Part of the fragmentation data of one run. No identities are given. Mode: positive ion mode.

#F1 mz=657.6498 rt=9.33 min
639.623	100.0
359.346	21.5
657.649	13.5
592.369	7.9
640.441	6.9
640.561	4.6
384.322	3.5
369.353	3.5

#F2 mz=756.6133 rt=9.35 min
756.607	100.0
696.583	32.1
337.243	13.9
355.254	4.3
184.073	2.8
525.470	1.5
714.593	1.4
636.560	1.3
416.316	1.3
397.295	1.2

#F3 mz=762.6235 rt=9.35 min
680.622	100.0
491.408	19.6
465.394	18.2
547.472	12.3
463.377	10.4
575.503	8.8
573.485	8.7
601.516	7.3
184.074	7.2
489.393	5.7

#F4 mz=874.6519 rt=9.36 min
874.654	100.0
680.622	99.0
217.018	49.0

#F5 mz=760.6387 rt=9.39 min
184.073	100.0
577.521	71.4
487.379	12.5
461.366	8.9
743.606	3.2

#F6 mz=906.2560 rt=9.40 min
906.258	100.0
429.090	16.9
355.072	12.7
341.023	3.9
281.052	3.2
221.085	3.0
184.075	2.0
889.242	1.5
369.121	1.4
359.031	1.3

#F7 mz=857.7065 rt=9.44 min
857.718	100.0
195.036	13.9
184.074	7.0
762.499	6.6
626.521	6.2
774.553	5.7
663.564	2.5
822.614	2.1
548.470	2.0
626.548	1.9

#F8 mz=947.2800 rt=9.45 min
947.290	100.0
776.598	5.4
59.062	4.4
887.586	4.3
59.071	0.7

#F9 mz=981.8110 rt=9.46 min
981.818	100.0
429.374	26.2
787.606	22.3
520.423	7.1
237.087	6.7
921.534	5.3
59.064	5.1
896.677	4.1
815.112	4.0
963.841	3.2

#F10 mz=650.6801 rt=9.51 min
650.680	100.0
632.665	31.5
282.315	15.1
368.390	4.3
268.299	3.9
264.269	3.7
296.331	3.3
282.281	2.9
614.625	2.1
300.325	1.8

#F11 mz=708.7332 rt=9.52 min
708.734	100.0
369.352	39.3
367.337	28.3
59.063	9.8
370.368	8.5
295.225	7.5
411.374	6.8
663.583	6.8
673.614	5.8
663.452	4.9

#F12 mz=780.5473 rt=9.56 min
780.547	100.0
59.063	16.6
597.487	14.9
721.479	13.6
745.611	11.1
551.503	6.3
745.639	5.2
715.575	4.6
763.653	4.2
184.073	3.1

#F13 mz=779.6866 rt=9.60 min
779.684	100.0
744.627	12.7
59.063	8.8
762.637	4.4
474.325	2.9
492.344	2.9
221.048	1.9
577.499	1.7
473.330	1.4
238.048	1.3

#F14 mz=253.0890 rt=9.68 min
195.038	100.0
116.969	71.1
59.063	46.6
253.092	11.5
134.979	5.5

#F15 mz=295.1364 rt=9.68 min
237.084	100.0
195.037	80.9
116.968	44.3
134.980	5.7
295.137	4.2

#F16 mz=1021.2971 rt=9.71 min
1021.293	100.0
1002.819	5.6
59.063	2.0
925.083	1.8

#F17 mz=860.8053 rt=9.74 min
549.488	100.0
843.707	20.2
577.519	10.4
575.503	6.1
587.465	4.4
551.504	4.0

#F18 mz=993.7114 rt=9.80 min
993.710	100.0
195.036	62.9
799.673	5.7
647.508	4.9
848.689	4.5
933.622	3.4
116.968	2.7
823.671	1.9

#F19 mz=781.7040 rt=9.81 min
781.699	100.0
59.062	10.9
722.475	4.6
598.491	3.0
580.532	2.4
746.628	1.8
779.224	1.6
579.517	1.4
598.545	1.1
722.513	0.9

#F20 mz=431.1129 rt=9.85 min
237.084	100.0
195.035	64.6
116.968	15.0
431.113	7.4

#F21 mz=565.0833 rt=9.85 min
371.052	100.0
195.037	26.8
329.007	14.3
565.081	10.2
311.000	6.6
268.952	4.4
353.037	3.4

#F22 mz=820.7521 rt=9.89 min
549.479	100.0
548.475	83.7
547.469	27.3
521.449	24.3
575.494	23.1
577.509	19.9
520.444	19.3
522.460	19.0
523.464	18.0
576.508	16.1

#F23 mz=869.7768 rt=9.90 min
852.715	100.0
574.491	91.0
598.491	68.7
572.476	57.3
576.507	51.6
573.488	48.4
548.476	41.5
596.475	36.3
597.487	31.0
571.472	30.6

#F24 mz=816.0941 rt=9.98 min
184.074	100.0
758.570	31.4
516.515	19.6
604.038	5.7
575.516	5.6
577.517	5.3
573.507	4.9
518.544	4.8
217.023	4.4
517.440	4.4

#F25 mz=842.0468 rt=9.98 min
576.518	100.0
824.751	92.3
575.515	90.5
783.561	74.3
573.482	54.9
824.778	40.1
184.071	36.4
571.463	36.1
523.470	34.5
521.452	33.2

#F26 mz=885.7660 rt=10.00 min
885.757	100.0
59.063	23.8
882.918	1.7
868.723	0.8
882.827	0.7

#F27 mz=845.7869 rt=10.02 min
574.491	100.0
548.476	92.9
550.492	70.3
828.717	69.8
547.473	62.3
573.488	61.4
600.508	60.2
572.477	57.3
549.488	43.2
546.462	37.7

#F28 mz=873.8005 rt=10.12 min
856.739	100.0
576.503	90.6
575.498	68.1
600.501	58.8
577.509	53.1
574.489	43.1
578.515	43.0
599.496	41.3
601.511	27.2
602.516	23.6

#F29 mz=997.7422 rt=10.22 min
195.036	100.0
997.744	82.1
116.968	4.8

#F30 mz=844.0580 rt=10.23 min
544.546	100.0
250.274	97.9
573.479	96.9
547.472	89.1
577.523	80.1
184.073	64.6
549.489	50.2
826.780	41.1
601.531	35.0
577.545	34.3

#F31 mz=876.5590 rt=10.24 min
577.508	100.0
578.514	84.2
576.502	61.1
602.512	57.8
603.521	49.6
579.518	43.4
859.753	40.8
601.510	35.7
575.497	33.4
604.527	23.7

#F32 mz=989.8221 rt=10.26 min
989.827	100.0
904.738	16.5
59.063	4.4
930.675	2.3
928.745	2.2
953.702	2.1
929.715	2.0
907.758	1.4
929.689	1.3
825.687	0.9

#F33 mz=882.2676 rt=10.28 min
877.724	100.0
882.263	33.6
599.510	24.9
578.816	16.8
579.822	16.6
601.522	15.5
525.468	9.9
621.471	9.4
864.746	9.3
612.883	9.1

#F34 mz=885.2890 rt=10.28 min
885.290	100.0
866.830	67.6
580.831	45.2
581.832	26.6
563.509	23.2
612.883	21.0
613.895	15.6
586.595	12.7
867.836	12.5
264.271	10.9

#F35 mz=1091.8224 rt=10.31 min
237.083	100.0
195.036	14.6

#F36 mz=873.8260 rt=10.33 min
576.505	100.0
600.507	95.3
856.747	81.6
575.503	74.6
574.491	73.2
578.522	66.6
599.503	62.0
602.522	54.4
573.488	47.5
577.519	42.2

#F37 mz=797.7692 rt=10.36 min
524.476	100.0
552.508	55.2
523.473	51.4
551.504	25.2
496.444	3.5

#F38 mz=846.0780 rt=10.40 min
575.501	100.0
549.486	76.0
573.486	68.8
827.710	44.4
547.470	40.7
787.599	18.8
577.526	8.2
571.465	8.2
163.146	7.7
577.496	7.4

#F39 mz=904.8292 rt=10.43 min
604.528	100.0
605.537	88.4
603.526	69.0
606.543	40.7
607.548	27.6
602.523	24.8
887.787	24.3
886.849	6.6
601.522	5.8
887.854	5.2

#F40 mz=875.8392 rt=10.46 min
576.506	100.0
602.522	99.2
578.521	86.4
575.502	80.1
601.518	74.0
577.518	69.3
858.764	50.1
604.537	45.8
603.537	27.0
840.755	9.0

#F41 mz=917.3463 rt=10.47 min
612.885	100.0
917.344	83.7
613.892	73.5
611.881	18.3
614.896	11.0

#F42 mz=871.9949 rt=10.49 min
599.499	100.0
575.512	81.2
600.606	70.9
854.836	55.8
573.485	55.6
572.578	52.5
551.512	28.3
601.524	27.0
820.716	24.0
598.594	23.1

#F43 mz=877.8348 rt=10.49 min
578.517	100.0
577.510	92.1
603.526	81.8
604.529	75.3
579.525	72.2
580.528	55.0
576.506	50.8
602.523	41.3
860.769	25.1
605.541	15.7

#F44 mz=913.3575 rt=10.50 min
609.867	100.0
610.873	84.8
608.861	84.7
611.878	60.9
612.884	33.9
894.860	18.2
613.888	15.6
895.864	10.4
607.856	8.6
264.268	3.6

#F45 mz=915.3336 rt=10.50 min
915.332	100.0
611.880	58.3
610.873	54.7
612.885	36.0
613.891	14.4
609.868	6.0
614.894	1.9

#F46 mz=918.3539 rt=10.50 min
613.889	100.0
918.348	79.3
612.885	27.1
614.898	25.4
611.887	3.6

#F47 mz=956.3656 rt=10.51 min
956.360	100.0
59.063	5.4
100.113	2.2
601.511	1.2
762.588	1.0
671.507	0.8

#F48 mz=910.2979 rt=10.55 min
910.301	100.0
606.849	20.9
607.855	15.6
905.759	15.4
605.842	15.1
608.863	14.9
609.867	11.7
610.877	9.4
611.876	5.5
612.884	3.4

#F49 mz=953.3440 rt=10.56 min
653.552	100.0
603.539	60.6
654.556	52.9
936.812	51.0
935.810	40.1
953.344	38.2
604.538	29.2
655.567	21.5
605.538	14.3
601.519	13.8

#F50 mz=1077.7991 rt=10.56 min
195.037	100.0
1077.807	99.4
116.968	4.4

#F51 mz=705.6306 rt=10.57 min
705.628	100.0
59.063	46.8
369.352	39.9
184.074	11.8
59.086	6.2
219.214	3.4
369.378	3.3
243.211	3.2
313.297	3.1
175.148	3.1

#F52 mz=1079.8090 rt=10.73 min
1079.822	100.0
195.036	90.3
116.967	4.3
184.073	4.2

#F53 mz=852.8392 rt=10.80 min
579.534	100.0
551.503	76.2
607.566	3.2

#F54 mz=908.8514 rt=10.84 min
908.845	100.0
607.554	23.9
608.561	22.6
606.548	19.4
605.541	14.6
609.564	14.1
604.541	3.3
603.533	2.7
634.583	2.0
635.582	1.6

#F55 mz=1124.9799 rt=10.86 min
1124.980	100.0
825.696	14.1
851.714	12.6
237.083	12.4
1107.956	8.2
577.520	7.7
853.728	5.6
549.488	5.3
575.503	4.4
827.718	4.0

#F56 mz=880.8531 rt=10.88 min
579.528	100.0
607.559	95.2
578.524	81.3
606.555	77.9
581.542	75.6
580.539	74.6
577.520	25.1
605.552	20.7
551.503	4.8
863.795	4.0

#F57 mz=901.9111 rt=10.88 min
602.525	100.0
602.625	58.1
883.773	56.1
601.520	54.4
604.541	47.7
603.537	28.9
884.782	22.8
884.884	16.3
578.524	9.7
600.516	8.5

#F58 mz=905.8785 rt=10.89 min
606.553	100.0
604.539	83.9
605.550	77.9
603.536	62.4
632.571	21.2
608.570	16.6
578.524	16.3
888.812	12.4
631.568	9.1
577.521	9.1

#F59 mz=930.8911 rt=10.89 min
631.566	100.0
603.536	65.2
629.552	26.9
633.583	22.5
605.551	15.5
913.823	13.6
657.583	12.0
601.520	12.0
575.503	6.4
577.520	5.8

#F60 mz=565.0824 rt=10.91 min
371.055	100.0
195.036	23.1
329.009	14.3
565.083	10.4
310.997	4.2

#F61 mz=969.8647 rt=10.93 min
969.865	100.0
909.797	51.1
952.850	8.2
884.783	6.3
602.521	4.2
911.813	3.4
625.511	3.1
672.608	2.9
59.065	2.8
601.514	2.8

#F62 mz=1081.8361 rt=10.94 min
1081.831	100.0
195.036	75.8
1021.971	4.8
116.970	4.5
184.071	3.9

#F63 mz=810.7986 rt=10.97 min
537.525	100.0
810.789	27.9
750.581	17.4
551.504	14.6
184.073	12.8
793.763	10.6
369.351	5.8
370.356	5.0
565.553	3.8

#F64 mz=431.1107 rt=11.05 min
237.084	100.0
195.036	69.7
116.968	14.8
431.114	8.9
134.978	3.0

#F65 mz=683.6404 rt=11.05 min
59.062	100.0
369.344	46.8
383.388	40.9
666.454	39.3
341.015	32.1
397.390	31.2
384.377	29.9
195.034	19.5
237.083	16.1
355.069	13.1

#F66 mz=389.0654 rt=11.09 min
195.036	100.0
116.968	25.8
371.055	17.7
389.071	7.0
134.979	4.1

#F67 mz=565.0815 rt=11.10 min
371.055	100.0
195.035	24.2
329.010	14.4
565.083	9.9
310.995	6.0
268.953	3.2

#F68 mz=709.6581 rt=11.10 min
709.657	100.0
59.063	32.8
410.398	2.3
195.031	1.6
594.537	1.4

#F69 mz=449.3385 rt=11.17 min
59.062	100.0
449.336	90.2
195.036	22.9
197.050	14.5
239.002	11.1
405.018	6.4
368.358	6.1
291.193	5.4
386.354	5.2
116.971	4.6

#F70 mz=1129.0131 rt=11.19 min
1129.010	100.0
855.740	24.5
829.727	19.2
577.520	11.7
575.506	8.1
1111.984	6.4
603.536	6.3
831.746	5.7
857.757	3.9
551.501	3.5

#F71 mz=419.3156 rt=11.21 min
419.312	100.0
149.023	76.9
127.151	30.4
195.042	18.2
275.155	15.3
71.088	13.5
314.977	10.9
238.990	10.7
358.975	8.7
169.092	8.0

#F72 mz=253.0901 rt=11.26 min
195.036	100.0
116.968	66.1
59.063	46.6
253.088	11.8
134.978	6.0

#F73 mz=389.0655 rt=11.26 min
195.036	100.0
116.968	25.5
371.052	22.5
389.064	6.1
134.978	3.6

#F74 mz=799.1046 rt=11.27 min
411.047	100.0
217.018	39.7
605.075	32.8
799.104	11.9
587.061	4.5

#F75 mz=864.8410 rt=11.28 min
591.567	100.0
565.554	84.8
864.834	80.8
563.540	39.4
847.806	19.3
577.517	12.9
593.589	7.5
605.552	5.3
579.537	5.2

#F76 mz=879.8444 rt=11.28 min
606.559	100.0
578.521	82.9
580.537	65.6
579.532	51.4
605.549	44.6
577.508	42.2
580.573	28.1
577.554	21.3
605.580	20.2
579.569	19.3

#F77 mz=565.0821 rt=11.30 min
371.055	100.0
195.037	20.4
565.076	14.2
329.006	14.1
310.995	5.0

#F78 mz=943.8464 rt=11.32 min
646.626	100.0
644.608	91.0
926.861	86.6
645.626	47.8
670.615	46.3
643.613	33.7
602.519	27.4
672.630	26.7
620.609	18.9
369.350	17.2

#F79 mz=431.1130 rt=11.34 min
237.083	100.0
195.036	72.8
116.968	15.0
431.111	9.9

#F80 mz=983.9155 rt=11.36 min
789.606	100.0
575.502	78.3
683.576	62.1
59.061	54.1
604.528	43.8
330.164	43.1
602.519	29.1
923.805	18.0

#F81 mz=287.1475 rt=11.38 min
269.153	100.0
270.229	62.6
59.064	61.5
113.058	48.6
252.199	36.3
196.080	32.0
184.170	31.0
146.911	27.7
287.146	25.8
270.285	25.0

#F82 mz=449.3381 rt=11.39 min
449.338	100.0
59.063	81.0
195.036	15.2
388.988	10.0
255.086	6.1
284.976	5.8
197.043	5.0
344.977	2.8
320.923	2.7
259.990	2.5

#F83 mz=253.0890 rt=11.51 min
195.037	100.0
116.968	70.9
59.063	39.9
253.091	10.0
134.978	6.4

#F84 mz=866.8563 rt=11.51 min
565.552	100.0
593.586	78.9
866.856	58.4
849.839	15.1
579.535	12.9
808.585	12.4
621.613	9.8
849.809	6.1
607.552	5.9
607.576	4.4

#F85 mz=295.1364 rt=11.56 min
237.084	100.0
195.036	92.7
116.968	49.5
134.978	6.1
295.137	4.1

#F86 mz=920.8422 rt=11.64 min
920.842	100.0
623.574	75.9
369.351	32.7
647.573	12.4
535.469	6.1
903.823	6.0
621.563	5.7
835.668	4.6
649.584	4.0
517.461	3.5

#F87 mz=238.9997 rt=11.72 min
239.001	100.0
163.077	31.0
197.043	27.3
116.968	26.6
105.035	17.0
196.039	12.6
117.972	8.0
180.978	7.2
80.948	4.3
59.051	4.2

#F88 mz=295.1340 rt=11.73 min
237.084	100.0
195.036	91.5
116.968	49.7
134.979	5.3
295.138	4.4

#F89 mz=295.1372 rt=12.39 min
237.083	100.0
195.036	92.2
116.968	49.4
134.979	6.3
295.136	4.1

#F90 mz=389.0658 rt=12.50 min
195.036	100.0
116.968	26.8
371.056	20.3
389.066	7.0
134.978	4.2

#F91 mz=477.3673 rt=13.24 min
477.369	100.0
59.063	51.1
417.054	25.3
195.037	17.7
269.035	17.0
217.018	14.4
372.985	10.0
283.223	8.7
313.019	8.1
460.287	7.4

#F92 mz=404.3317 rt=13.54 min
369.300	100.0
404.333	74.6
59.063	26.4
363.080	9.4
240.002	7.6
322.007	7.2
387.319	6.6
238.998	5.9
341.296	5.8
343.963	5.0

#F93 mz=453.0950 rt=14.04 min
259.065	100.0
217.018	31.8
453.094	30.8

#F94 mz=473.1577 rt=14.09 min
237.083	100.0
195.036	81.1
473.162	20.4
116.968	14.0
279.094	12.4
134.978	3.1

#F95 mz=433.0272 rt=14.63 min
239.000	100.0
433.029	37.1
217.018	12.0
195.035	9.5
239.091	8.2
314.984	6.4
268.997	6.3
345.057	6.2
238.086	6.1
262.979	6.0

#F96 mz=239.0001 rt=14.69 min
239.000	100.0
116.968	31.2
197.041	29.2
163.076	26.2
105.034	13.0
196.039	10.2
117.971	10.0
180.978	8.1
77.040	3.2
59.052	3.1

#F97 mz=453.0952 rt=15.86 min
259.065	100.0
217.018	32.1
453.095	31.6

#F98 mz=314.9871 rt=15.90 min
314.988	100.0
256.965	18.9
232.991	17.5
254.973	12.9
254.995	12.4
284.965	9.7
194.961	9.4
227.022	9.1
59.063	7.0
212.907	6.9

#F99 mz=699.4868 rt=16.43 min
699.492	100.0
601.515	23.9
579.534	21.8
120.965	0.9
561.401	0.8

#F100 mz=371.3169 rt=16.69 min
195.036	100.0
116.968	46.9
59.063	33.0
329.009	25.6
310.998	16.1
371.322	10.3
268.264	9.4
268.951	9.0
353.041	8.8
232.984	6.9

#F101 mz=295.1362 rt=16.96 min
237.083	100.0
195.036	93.3
116.968	50.0
134.978	5.8
295.137	4.0

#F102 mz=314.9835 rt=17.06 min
314.987	100.0
256.964	27.9
254.977	20.2
255.003	12.5
232.991	12.0
227.028	10.3
98.975	9.9
255.050	8.7
149.057	8.3
194.906	7.6

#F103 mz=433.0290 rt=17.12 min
239.000	100.0
433.028	39.0
195.036	11.9
314.987	10.9
217.017	9.8
269.001	8.7
239.089	8.4
345.056	7.4
237.084	6.6
263.056	6.3

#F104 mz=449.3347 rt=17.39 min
449.340	100.0
59.062	91.2
195.035	7.0
255.098	4.8
239.000	4.4
196.042	3.6
345.018	3.5
197.043	3.2
361.028	2.9
272.977	2.8

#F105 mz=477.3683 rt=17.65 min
477.370	100.0
59.063	53.5
417.056	40.9
416.982	17.8
195.039	16.9
345.097	16.9
460.277	16.2
269.036	12.4
217.017	11.7
283.233	11.5

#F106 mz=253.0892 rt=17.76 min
195.036	100.0
116.968	71.7
59.063	45.1
253.089	10.5
134.978	5.9

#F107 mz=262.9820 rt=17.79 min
262.982	100.0
104.993	64.2
101.008	10.5
143.056	10.5
180.978	8.4
203.077	7.5
143.019	7.4
82.999	5.1
220.972	5.0
203.112	4.6

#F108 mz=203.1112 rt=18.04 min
101.009	100.0
82.999	85.9
143.055	53.2
143.019	25.7
161.067	25.2
203.110	24.9
119.021	15.7
125.070	13.7
161.028	10.1
185.093	9.9

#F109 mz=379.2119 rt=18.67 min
214.954	100.0
258.960	40.9
256.964	27.7
275.011	15.4
257.003	13.7
232.965	13.7
216.950	11.1
149.023	10.7
172.943	9.6
319.001	6.8

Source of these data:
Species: Homo sapiens
Method: positive mode QTOF
Clinical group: bipolar disorder (type I)
Material: fasted plasma
Dataset: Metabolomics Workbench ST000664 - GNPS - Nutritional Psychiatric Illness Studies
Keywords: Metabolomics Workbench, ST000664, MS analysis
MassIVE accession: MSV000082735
